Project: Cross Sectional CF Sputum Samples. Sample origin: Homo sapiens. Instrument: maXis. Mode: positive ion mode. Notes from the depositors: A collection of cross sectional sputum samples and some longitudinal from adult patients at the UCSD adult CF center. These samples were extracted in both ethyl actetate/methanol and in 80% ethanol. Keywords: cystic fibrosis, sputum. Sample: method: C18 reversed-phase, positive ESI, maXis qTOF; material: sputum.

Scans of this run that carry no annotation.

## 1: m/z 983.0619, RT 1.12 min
122.030 15; 204.120 16; 412.737 16; 440.214 16; 463.222 16; 641.146 15; 659.323 16; 677.340 14; 922.013 100; 923.007 15

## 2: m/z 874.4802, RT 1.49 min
155.077 15; 349.183 20; 437.200 15; 477.309 13; 481.209 14; 501.780 14; 531.742 14; 631.347 28; 720.408 15; 874.468 100

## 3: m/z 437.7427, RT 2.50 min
98.060 15; 127.086 100; 155.080 70; 186.125 17; 195.112 25; 244.129 49; 245.135 15; 283.177 25; 312.181 19; 380.229 54

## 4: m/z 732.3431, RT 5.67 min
67.031 15; 86.096 15; 136.071 14; 184.074 100; 328.188 16; 337.103 23; 344.198 16; 370.212 16; 494.252 14; 504.237 15

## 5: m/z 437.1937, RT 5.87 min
119.092 8; 121.090 9; 159.072 10; 215.152 10; 217.095 10; 219.975 9; 226.974 8; 303.121 17; 313.174 9; 437.191 100

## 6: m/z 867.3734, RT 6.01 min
217.116 6; 337.099 6; 437.189 17; 437.244 6; 438.195 15; 453.166 100; 454.171 28; 455.167 19; 628.206 6; 695.350 7

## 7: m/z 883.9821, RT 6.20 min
213.113 14; 214.152 21; 358.168 100; 418.192 20; 437.188 17; 469.210 14; 471.255 24; 605.570 21; 627.530 22; 845.455 15

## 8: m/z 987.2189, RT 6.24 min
147.072 11; 212.105 18; 261.117 9; 341.140 10; 358.172 100; 359.174 30; 437.190 12; 471.259 13; 472.256 10; 727.323 9

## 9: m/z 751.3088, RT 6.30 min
86.098 8; 146.982 16; 184.074 29; 337.108 37; 338.100 10; 339.282 11; 383.896 9; 437.193 100; 438.196 31; 439.206 10

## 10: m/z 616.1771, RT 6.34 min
145.817 19; 204.067 23; 267.144 16; 337.272 46; 413.207 15; 557.159 68; 558.089 16; 558.174 42; 614.174 28; 616.176 100

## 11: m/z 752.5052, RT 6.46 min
184.072 15; 337.107 36; 338.300 41; 365.300 11; 437.192 100; 437.255 14; 438.200 56; 439.199 21; 515.188 11; 695.468 11

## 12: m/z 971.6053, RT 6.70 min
184.073 10; 280.182 7; 367.246 8; 459.252 10; 496.338 49; 497.339 22; 518.320 100; 519.325 32; 520.326 10; 534.289 8

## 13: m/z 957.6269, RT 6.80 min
104.107 22; 184.074 28; 459.250 7; 461.256 7; 480.305 13; 496.336 15; 518.321 100; 519.322 34; 522.352 26; 523.352 9

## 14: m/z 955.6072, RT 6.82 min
104.108 9; 184.072 26; 438.294 8; 459.247 25; 460.280 7; 518.317 100; 519.321 20; 520.323 8; 522.352 29; 523.353 7

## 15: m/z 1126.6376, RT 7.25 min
341.301 39; 421.264 19; 422.263 15; 508.299 29; 509.297 20; 524.368 23; 526.312 100; 527.316 39; 528.324 13; 732.552 16

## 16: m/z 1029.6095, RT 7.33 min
461.264 13; 482.323 17; 504.303 100; 505.306 29; 524.372 14; 546.352 44; 547.353 17; 548.294 91; 549.300 20; 780.547 13

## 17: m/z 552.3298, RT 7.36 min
104.107 17; 106.110 16; 155.009 31; 184.070 24; 191.188 17; 194.998 15; 342.311 17; 367.319 100; 368.323 17; 380.311 25

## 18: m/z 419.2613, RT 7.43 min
83.083 100; 98.985 74; 133.098 71; 137.124 73; 149.131 69; 155.016 72; 172.954 100; 261.035 88; 333.163 82; 336.202 74

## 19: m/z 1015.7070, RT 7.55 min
104.108 3; 184.072 6; 466.330 6; 532.376 4; 546.352 13; 547.354 5; 548.294 4; 550.387 100; 551.388 28; 552.394 5

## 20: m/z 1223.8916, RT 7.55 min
184.073 27; 467.309 4; 550.391 14; 572.364 8; 754.543 8; 755.539 7; 758.570 100; 759.567 55; 760.573 14; 761.578 6

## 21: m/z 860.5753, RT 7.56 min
184.073 15; 294.313 6; 312.324 7; 448.315 6; 449.321 7; 466.329 100; 467.331 33; 468.336 7; 510.299 7; 858.486 6

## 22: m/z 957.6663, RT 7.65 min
120.087 16; 186.816 15; 294.328 15; 466.330 50; 467.329 37; 468.332 16; 488.302 22; 492.343 100; 493.345 21; 532.379 18

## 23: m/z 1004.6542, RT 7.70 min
93.050 14; 104.105 14; 492.342 100; 493.348 21; 510.389 51; 514.328 19; 530.341 19; 536.310 14; 618.612 16; 780.546 19

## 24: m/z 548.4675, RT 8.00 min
184.075 16; 199.170 13; 219.176 53; 220.175 29; 229.036 13; 270.278 100; 271.289 29; 302.979 12; 305.213 14; 548.464 72

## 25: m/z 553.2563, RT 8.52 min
119.085 11; 120.092 5; 136.083 3; 177.088 3; 259.144 3; 419.182 12; 420.184 7; 426.251 3; 487.506 4; 553.255 100

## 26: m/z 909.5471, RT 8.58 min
123.117 13; 375.229 13; 552.478 16; 553.254 100; 554.269 21; 586.421 17; 653.542 13; 732.561 13; 760.510 13; 907.751 14

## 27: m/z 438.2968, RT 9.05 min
79.053 13; 95.084 13; 98.983 40; 137.131 13; 155.010 100; 155.143 14; 185.097 16; 197.127 13; 268.266 13; 436.328 14

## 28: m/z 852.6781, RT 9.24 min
184.074 100; 185.081 11; 268.001 13; 465.244 7; 504.345 7; 599.498 8; 723.506 9; 782.566 22; 850.660 9; 852.672 8

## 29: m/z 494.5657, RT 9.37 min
89.063 4; 145.006 3; 184.073 4; 268.286 4; 271.327 4; 416.957 4; 426.091 4; 441.267 4; 473.453 4; 494.566 100

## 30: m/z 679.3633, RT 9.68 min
279.114 25; 335.174 22; 509.183 32; 510.181 41; 565.247 20; 621.313 25; 622.307 24; 643.295 100; 644.292 17; 676.318 22

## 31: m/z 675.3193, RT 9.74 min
124.090 25; 153.097 24; 183.050 28; 184.076 32; 269.186 26; 281.299 27; 323.155 28; 339.304 27; 672.473 31; 675.313 100

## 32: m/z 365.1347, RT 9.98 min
83.087 70; 165.047 77; 203.128 82; 226.956 73; 250.148 100; 251.202 64; 307.197 78; 308.104 58; 322.230 57; 363.333 68

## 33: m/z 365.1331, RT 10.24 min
80.962 91; 158.967 62; 163.096 68; 183.093 62; 202.899 100; 217.160 79; 226.959 71; 321.175 88; 345.107 68; 365.132 78

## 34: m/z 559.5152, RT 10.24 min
109.102 14; 140.848 13; 177.123 14; 195.976 14; 283.255 12; 324.106 10; 457.286 12; 467.034 11; 557.443 12; 559.518 100

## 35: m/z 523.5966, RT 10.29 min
116.008 23; 162.990 22; 190.025 23; 270.275 28; 282.984 21; 313.329 24; 326.329 22; 431.975 25; 521.279 22; 523.594 100

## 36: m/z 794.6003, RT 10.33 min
146.980 21; 184.072 100; 195.006 25; 216.923 13; 253.290 13; 655.553 14; 666.471 13; 725.557 16; 735.519 21; 794.597 53

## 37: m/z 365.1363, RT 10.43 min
90.981 100; 121.072 81; 123.042 70; 163.033 78; 184.891 73; 195.976 74; 206.077 52; 232.112 84; 236.995 58; 365.135 55

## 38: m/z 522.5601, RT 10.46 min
124.085 7; 241.033 7; 270.276 13; 270.321 9; 289.032 7; 294.178 7; 382.331 8; 465.227 9; 520.579 16; 522.564 100

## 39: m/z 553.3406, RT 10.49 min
195.242 11; 417.851 11; 441.216 13; 441.321 13; 442.219 19; 497.278 100; 498.279 18; 499.280 14; 550.631 28; 551.632 14

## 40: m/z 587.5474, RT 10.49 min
85.105 16; 104.111 19; 130.154 15; 204.146 16; 216.920 23; 240.133 16; 325.009 15; 346.878 15; 585.478 20; 587.546 100

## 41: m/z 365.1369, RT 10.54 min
90.980 89; 144.137 65; 152.081 68; 158.957 87; 162.997 100; 183.099 91; 206.117 85; 239.053 80; 249.141 69; 305.209 64

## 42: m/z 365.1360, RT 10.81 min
80.946 69; 162.050 73; 163.030 82; 184.897 92; 198.155 67; 231.981 100; 236.127 75; 241.209 67; 314.156 90; 345.103 81

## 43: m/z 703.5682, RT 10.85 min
122.109 15; 184.072 100; 257.264 14; 264.272 25; 265.299 15; 282.278 20; 313.273 15; 334.212 14; 340.292 23; 521.330 16

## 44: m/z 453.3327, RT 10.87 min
113.003 14; 135.009 15; 161.132 16; 187.037 100; 188.043 16; 205.048 35; 213.012 18; 227.252 15; 341.325 17; 373.318 15

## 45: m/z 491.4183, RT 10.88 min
142.943 54; 147.015 57; 161.004 55; 162.999 100; 165.090 95; 187.036 87; 226.950 83; 245.859 54; 363.171 60; 413.381 97

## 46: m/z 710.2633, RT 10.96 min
189.108 11; 342.770 13; 611.172 11; 667.234 100; 668.237 40; 669.234 67; 670.237 37; 686.259 12; 687.256 14; 688.262 17

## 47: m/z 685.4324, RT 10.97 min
125.064 15; 158.965 13; 284.807 12; 385.289 12; 433.051 12; 497.274 14; 618.490 13; 667.241 13; 682.496 14; 685.436 100

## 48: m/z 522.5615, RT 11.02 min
80.946 79; 120.987 78; 135.002 79; 176.059 72; 176.922 94; 177.115 71; 270.316 93; 331.326 73; 465.232 100; 469.393 81

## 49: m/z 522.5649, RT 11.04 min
190.015 15; 193.992 13; 216.920 15; 235.083 14; 242.279 14; 270.280 15; 288.297 15; 353.358 16; 520.578 18; 522.560 100

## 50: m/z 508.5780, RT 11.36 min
134.020 13; 158.887 13; 184.891 11; 212.034 12; 216.924 12; 243.272 12; 256.265 17; 283.252 11; 449.244 14; 508.579 100

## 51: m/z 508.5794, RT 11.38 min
120.987 9; 176.069 14; 216.928 13; 218.075 10; 251.136 9; 284.300 9; 305.145 9; 440.228 9; 449.246 21; 508.582 100

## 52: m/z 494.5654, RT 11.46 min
80.950 19; 89.061 19; 98.920 19; 158.968 20; 168.985 20; 196.168 19; 220.950 19; 295.086 22; 309.386 26; 494.559 100

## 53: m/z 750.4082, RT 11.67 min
184.075 40; 216.922 34; 218.920 25; 226.957 22; 709.379 100; 710.392 77; 710.467 20; 711.378 50; 712.385 17; 746.505 18

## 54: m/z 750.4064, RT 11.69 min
184.073 26; 215.144 10; 226.951 21; 271.130 10; 336.903 10; 363.297 11; 709.379 100; 710.384 34; 711.378 65; 712.388 19

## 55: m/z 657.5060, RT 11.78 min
166.134 11; 190.027 11; 203.145 11; 227.138 17; 243.220 11; 267.177 11; 319.220 53; 353.264 10; 375.251 17; 657.506 100

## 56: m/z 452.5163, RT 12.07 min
80.951 13; 87.976 14; 90.977 16; 104.007 13; 140.902 13; 154.067 13; 158.962 14; 178.902 14; 179.826 15; 452.518 100

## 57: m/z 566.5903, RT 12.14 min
158.963 19; 226.953 30; 281.294 26; 282.281 100; 283.281 40; 299.306 34; 309.325 26; 310.309 40; 311.315 23; 327.337 25

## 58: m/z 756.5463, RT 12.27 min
146.980 29; 184.074 100; 216.924 22; 226.949 28; 250.161 15; 299.064 39; 503.104 17; 696.441 15; 753.476 21; 756.548 15

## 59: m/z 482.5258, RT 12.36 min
80.948 16; 147.111 15; 228.227 15; 256.259 17; 284.291 18; 286.301 14; 458.184 16; 480.513 100; 480.563 36; 482.529 30

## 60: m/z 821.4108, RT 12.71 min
162.103 25; 175.034 17; 230.226 18; 288.253 18; 415.794 19; 685.431 100; 686.443 59; 688.451 20; 754.538 25; 818.586 24

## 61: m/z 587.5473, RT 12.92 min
104.013 11; 117.098 12; 163.000 12; 208.891 12; 216.918 17; 218.918 17; 276.015 11; 449.239 16; 566.120 12; 587.546 100

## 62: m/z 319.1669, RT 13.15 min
107.058 15; 213.112 40; 223.100 12; 236.112 14; 237.112 26; 238.110 17; 239.127 17; 278.139 27; 279.122 12; 319.166 100

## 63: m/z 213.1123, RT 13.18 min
80.973 10; 83.072 10; 109.050 10; 132.069 21; 146.083 32; 158.072 17; 172.084 18; 173.095 15; 174.107 10; 213.113 100

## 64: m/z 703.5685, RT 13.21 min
86.099 6; 158.965 5; 184.073 100; 185.074 14; 226.947 15; 266.281 6; 339.289 16; 465.197 4; 561.520 5; 563.528 5

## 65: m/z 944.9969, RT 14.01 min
175.034 46; 559.527 42; 636.615 42; 711.680 35; 720.585 37; 729.669 38; 798.548 35; 851.031 40; 910.004 38; 944.988 100
